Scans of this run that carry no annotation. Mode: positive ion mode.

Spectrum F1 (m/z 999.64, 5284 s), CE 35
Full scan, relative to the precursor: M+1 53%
878.4331 100

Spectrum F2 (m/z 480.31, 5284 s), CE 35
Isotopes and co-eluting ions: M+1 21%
419.3424 5
462.3103 100

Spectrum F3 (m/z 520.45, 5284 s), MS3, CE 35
183.9672 26
502.5247 100

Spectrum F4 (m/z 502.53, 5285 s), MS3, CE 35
180.9222 5
319.3951 4
443.3200 100

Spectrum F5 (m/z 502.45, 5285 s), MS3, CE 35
443.2851 100
444.3381 80

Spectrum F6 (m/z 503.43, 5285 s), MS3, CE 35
162.9344 5
443.2545 27
444.2488 100

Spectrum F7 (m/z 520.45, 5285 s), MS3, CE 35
184.1070 19
502.4177 100

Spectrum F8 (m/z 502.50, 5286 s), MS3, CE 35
443.2602 100

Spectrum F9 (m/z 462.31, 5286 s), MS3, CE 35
181.3270 7
265.2943 39
279.4984 22
308.4141 9
321.3084 22
349.4232 7
401.3050 7
419.1060 100

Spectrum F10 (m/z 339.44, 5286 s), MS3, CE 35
107.0262 20
109.1311 40
121.2244 20
135.2070 40
149.1864 9
150.7494 11
157.3977 9
163.3595 21
165.3336 6
176.9617 12
181.0641 34
247.1263 51
263.3530 20
265.3590 100

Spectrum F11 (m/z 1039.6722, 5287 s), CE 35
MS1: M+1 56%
502.5080 32
520.3499 100
534.4452 4
623.3344 11

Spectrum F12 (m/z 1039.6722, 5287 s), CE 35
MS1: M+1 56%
502.3980 37
503.4844 15
520.3612 100
521.3481 36
534.3839 9
623.2731 14
624.4768 3

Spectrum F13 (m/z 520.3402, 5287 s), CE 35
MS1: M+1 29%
183.9714 26
502.4415 100
503.5175 86

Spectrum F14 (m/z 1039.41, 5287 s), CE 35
502.3799 31
520.3777 100
534.3685 6
623.3516 13

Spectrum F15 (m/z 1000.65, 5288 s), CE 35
905.6987 100
982.5637 82

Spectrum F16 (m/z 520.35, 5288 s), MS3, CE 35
184.0927 23
502.5042 100

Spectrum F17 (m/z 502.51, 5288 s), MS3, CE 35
263.3261 4
443.3262 100

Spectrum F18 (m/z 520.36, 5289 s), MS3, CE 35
184.0615 21
502.4205 100

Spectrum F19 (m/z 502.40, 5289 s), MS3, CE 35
129.5748 12
163.2315 4
307.4536 10
308.3638 4
319.2946 8
397.6307 4
443.3538 100
444.4909 25

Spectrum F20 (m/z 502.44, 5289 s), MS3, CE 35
307.4959 3
443.2654 100
444.3930 14

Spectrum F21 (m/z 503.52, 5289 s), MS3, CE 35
180.9393 4
444.2253 100

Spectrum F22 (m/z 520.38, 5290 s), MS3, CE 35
183.9617 16
502.4745 100

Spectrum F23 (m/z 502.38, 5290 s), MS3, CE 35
208.9817 3
443.2579 100

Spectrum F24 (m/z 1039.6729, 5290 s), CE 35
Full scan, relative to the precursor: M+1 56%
502.4675 32
520.4413 100
534.4329 7
623.3554 10

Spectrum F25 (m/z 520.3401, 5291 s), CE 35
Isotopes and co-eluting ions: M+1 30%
183.9839 14
502.4174 100

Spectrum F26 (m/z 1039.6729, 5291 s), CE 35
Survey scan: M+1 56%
502.4081 35
503.4587 5
520.3613 100
521.4241 13
534.4513 6
623.2936 10

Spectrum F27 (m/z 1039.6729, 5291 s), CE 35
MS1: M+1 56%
502.5005 33
503.4250 28
504.4804 4
520.3405 91
521.3574 100
522.4597 15
534.5981 5
535.4723 6
623.3356 11
624.3154 12

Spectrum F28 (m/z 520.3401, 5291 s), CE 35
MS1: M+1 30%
184.0326 16
185.1408 4
503.4363 100
504.4362 34

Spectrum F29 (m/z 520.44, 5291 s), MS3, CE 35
183.9894 18
502.3904 100

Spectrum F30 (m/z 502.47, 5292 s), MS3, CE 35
301.2246 3
416.9214 3
443.2923 100

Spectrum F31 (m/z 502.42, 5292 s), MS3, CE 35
162.8340 4
319.2289 3
443.2560 100

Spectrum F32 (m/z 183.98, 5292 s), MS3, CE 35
59.9561 12
71.1466 6
86.0720 100
124.9331 36
165.9220 17

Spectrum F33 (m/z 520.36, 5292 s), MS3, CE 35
183.9477 23
502.4876 100

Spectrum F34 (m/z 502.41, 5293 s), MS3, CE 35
162.9523 3
181.1612 4
443.3910 100
444.3115 17

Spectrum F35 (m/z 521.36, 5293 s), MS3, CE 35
184.0664 15
503.3990 100
504.0932 3

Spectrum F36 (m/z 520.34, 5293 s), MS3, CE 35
184.1403 20
501.9026 14
502.5359 100

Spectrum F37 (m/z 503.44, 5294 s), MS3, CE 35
443.2489 15
444.3130 100
445.3292 33

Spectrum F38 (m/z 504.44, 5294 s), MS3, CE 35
166.1747 4
309.5494 4
444.3830 31
445.3678 100

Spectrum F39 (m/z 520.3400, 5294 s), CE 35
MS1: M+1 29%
184.0041 16
502.3877 100

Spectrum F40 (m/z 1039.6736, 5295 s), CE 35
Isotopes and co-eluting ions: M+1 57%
502.4166 31
503.4468 12
520.3607 100
521.3529 31
534.3969 8
623.2845 12
624.3214 4

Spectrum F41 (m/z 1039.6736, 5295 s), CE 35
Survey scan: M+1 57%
502.4246 34
503.4075 34
504.4438 9
520.4130 100
521.3552 91
522.4571 25
534.3097 3
535.3470 7
623.3021 8
624.2955 14
625.4041 4
981.5674 4

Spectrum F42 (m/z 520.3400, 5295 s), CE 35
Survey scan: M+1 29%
184.0368 11
185.0687 3
503.4111 100
504.4247 22

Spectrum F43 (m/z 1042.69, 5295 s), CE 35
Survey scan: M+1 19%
443.7816 7
502.5353 22
503.4833 40
504.4951 34
505.3488 8
520.3674 52
521.3766 100
522.3998 89
523.3835 26
535.3522 7
536.4042 5
623.2908 4
624.3206 9
625.3090 10

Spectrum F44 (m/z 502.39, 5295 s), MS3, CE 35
443.3484 100

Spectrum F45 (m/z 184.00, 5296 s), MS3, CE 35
59.9450 4
70.9265 5
85.9195 100
125.0686 12
166.0684 7

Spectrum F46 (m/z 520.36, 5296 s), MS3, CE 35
184.0565 16
502.4839 100

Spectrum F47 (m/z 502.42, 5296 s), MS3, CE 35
163.0016 3
191.0760 6
263.3965 5
301.5819 4
443.2815 100
444.2781 28

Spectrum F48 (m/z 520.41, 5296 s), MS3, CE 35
184.0823 23
502.3795 100

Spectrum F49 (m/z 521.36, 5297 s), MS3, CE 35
183.9716 24
185.1336 5
502.7676 24
503.5486 100

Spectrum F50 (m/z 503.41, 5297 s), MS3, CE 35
163.1402 4
443.3042 22
444.3176 100
445.2798 41

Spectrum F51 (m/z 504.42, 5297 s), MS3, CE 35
444.2599 26
445.3677 100

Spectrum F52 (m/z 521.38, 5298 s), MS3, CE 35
184.1087 12
503.4789 100

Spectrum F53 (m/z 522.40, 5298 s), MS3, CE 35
184.1182 9
184.9838 6
185.9913 5
502.1647 4
504.4320 100

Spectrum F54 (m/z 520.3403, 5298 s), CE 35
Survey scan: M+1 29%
183.9807 18
502.3953 100

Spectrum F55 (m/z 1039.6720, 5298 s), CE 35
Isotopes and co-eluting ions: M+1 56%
502.4278 29
503.4666 41
504.4352 7
520.3963 100
521.3514 97
522.3857 22
534.5183 6
535.4185 6
623.3417 6
624.2828 13
625.3679 3
981.6237 4

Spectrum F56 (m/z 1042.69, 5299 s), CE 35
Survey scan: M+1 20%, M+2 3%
502.4076 24
503.4326 29
504.5400 23
505.4557 6
520.3918 52
521.3870 100
522.3981 79
523.3694 16
534.5128 5
535.4613 8
536.5177 4
623.3145 6
624.3057 9
625.3705 11

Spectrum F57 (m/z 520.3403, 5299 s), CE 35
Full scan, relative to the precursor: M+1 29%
183.9882 18
184.9937 6
185.9587 4
503.5214 54
504.5355 100

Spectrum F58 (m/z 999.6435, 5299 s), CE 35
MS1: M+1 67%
464.2594 45
482.4354 100
502.5789 24
520.5049 61
866.8322 11

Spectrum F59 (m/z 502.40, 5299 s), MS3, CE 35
443.3307 100

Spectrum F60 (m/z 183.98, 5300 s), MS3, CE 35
59.9507 15
86.0299 100
124.9183 69
165.9681 10

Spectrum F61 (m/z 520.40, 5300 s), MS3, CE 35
184.0571 14
502.4339 100

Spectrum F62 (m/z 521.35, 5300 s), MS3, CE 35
184.0618 24
502.9085 26
503.5659 100

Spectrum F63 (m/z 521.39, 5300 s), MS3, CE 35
184.0584 17
185.1249 4
503.4614 100

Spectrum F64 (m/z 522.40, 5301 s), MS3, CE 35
184.0523 14
185.1251 7
502.4296 6
504.4315 100

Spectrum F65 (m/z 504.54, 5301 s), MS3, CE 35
444.5405 31
445.4240 100

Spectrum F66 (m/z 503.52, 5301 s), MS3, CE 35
444.2425 27
445.3627 100

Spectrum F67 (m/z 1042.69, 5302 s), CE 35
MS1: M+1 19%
502.4434 20
503.3985 46
504.4921 25
505.5419 14
520.3805 62
521.3386 100
522.3890 87
523.5065 31
534.4885 4
535.4478 11
536.5453 6
623.5156 5
624.4867 11
625.3429 11

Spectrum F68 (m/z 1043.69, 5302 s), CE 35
502.3225 7
503.4437 35
504.4678 37
505.4192 9
506.4910 10
520.3296 7
521.3837 88
522.4670 100
523.4521 72
524.4093 37
537.3400 8
538.5243 7
625.5093 13
626.5065 11

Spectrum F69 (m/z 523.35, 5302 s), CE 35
184.0625 9
185.0175 4
186.0688 6
503.4283 9
504.5649 19
505.5030 100

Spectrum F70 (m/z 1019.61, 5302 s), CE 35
642.6839 100
671.8635 55

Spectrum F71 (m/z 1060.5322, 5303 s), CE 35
288.1476 24
535.2666 40
536.6080 18
540.5300 34
713.1068 41
800.1732 100
975.7971 17
976.4109 54

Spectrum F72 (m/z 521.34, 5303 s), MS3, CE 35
184.0430 10
184.9793 4
258.2393 4
503.4645 100

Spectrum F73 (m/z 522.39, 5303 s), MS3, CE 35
185.1200 8
502.5692 5
504.4424 100

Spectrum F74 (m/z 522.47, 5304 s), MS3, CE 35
184.1786 4
185.7841 6
315.7544 8
503.1162 7
504.5781 100

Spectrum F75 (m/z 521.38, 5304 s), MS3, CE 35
203.1580 4
503.4756 100

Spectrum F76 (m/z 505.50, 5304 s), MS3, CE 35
180.9208 5
264.3203 6
289.2730 4
445.2855 16
446.4254 100

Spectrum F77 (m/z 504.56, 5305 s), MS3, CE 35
181.9763 5
445.4823 56
446.4254 100

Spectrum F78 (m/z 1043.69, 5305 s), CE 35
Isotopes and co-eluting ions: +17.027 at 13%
502.5407 14
503.5735 44
504.6009 34
505.4998 15
506.4247 6
520.3298 35
521.3987 85
522.4894 100
523.4089 96
524.3859 26
624.4839 7
625.5116 12
626.7611 7
984.6077 6

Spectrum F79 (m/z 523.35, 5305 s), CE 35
184.0330 13
185.0898 6
186.0174 11
503.3911 11
504.5132 79
505.5142 100

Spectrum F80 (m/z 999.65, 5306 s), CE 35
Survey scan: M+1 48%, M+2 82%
505.8254 60
520.2471 100

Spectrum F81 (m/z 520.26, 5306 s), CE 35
183.9918 18
502.4166 100

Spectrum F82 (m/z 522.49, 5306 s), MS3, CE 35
184.0817 10
190.3271 6
265.9313 11
504.5999 100
505.5554 9

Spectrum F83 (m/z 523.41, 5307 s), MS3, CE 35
184.0484 9
185.9735 7
505.3436 100

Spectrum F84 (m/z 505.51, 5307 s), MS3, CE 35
310.4407 6
445.3518 36
446.3983 100

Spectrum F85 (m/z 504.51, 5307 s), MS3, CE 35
444.2568 17
445.2703 100
446.3422 28

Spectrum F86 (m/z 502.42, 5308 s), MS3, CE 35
162.9997 4
319.3817 5
443.2562 100

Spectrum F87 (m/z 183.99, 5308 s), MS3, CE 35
59.9440 20
85.9293 100
124.9569 39
165.9399 9

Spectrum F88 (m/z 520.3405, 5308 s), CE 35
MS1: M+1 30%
183.9683 21
502.4370 100
503.4341 50

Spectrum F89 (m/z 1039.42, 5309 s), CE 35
502.4827 32
520.3898 100
534.3937 9
623.3118 11

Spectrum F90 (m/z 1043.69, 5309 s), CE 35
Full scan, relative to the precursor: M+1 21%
502.4682 8
503.7208 28
504.5170 38
505.4724 16
520.4612 27
521.4075 53
522.3350 100
523.3768 60
524.3997 31
536.3091 8
624.6304 6
625.4268 8
626.2585 10
627.4312 11

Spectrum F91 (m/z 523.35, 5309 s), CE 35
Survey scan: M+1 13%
183.9890 11
185.1399 5
186.0949 7
503.4117 7
505.5284 100

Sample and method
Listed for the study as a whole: food metagenome, blank sample
MS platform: LTQ-FT (Thermo Fisher Scientific)
Sample: food: Bread; organism: food metagenome
Dataset: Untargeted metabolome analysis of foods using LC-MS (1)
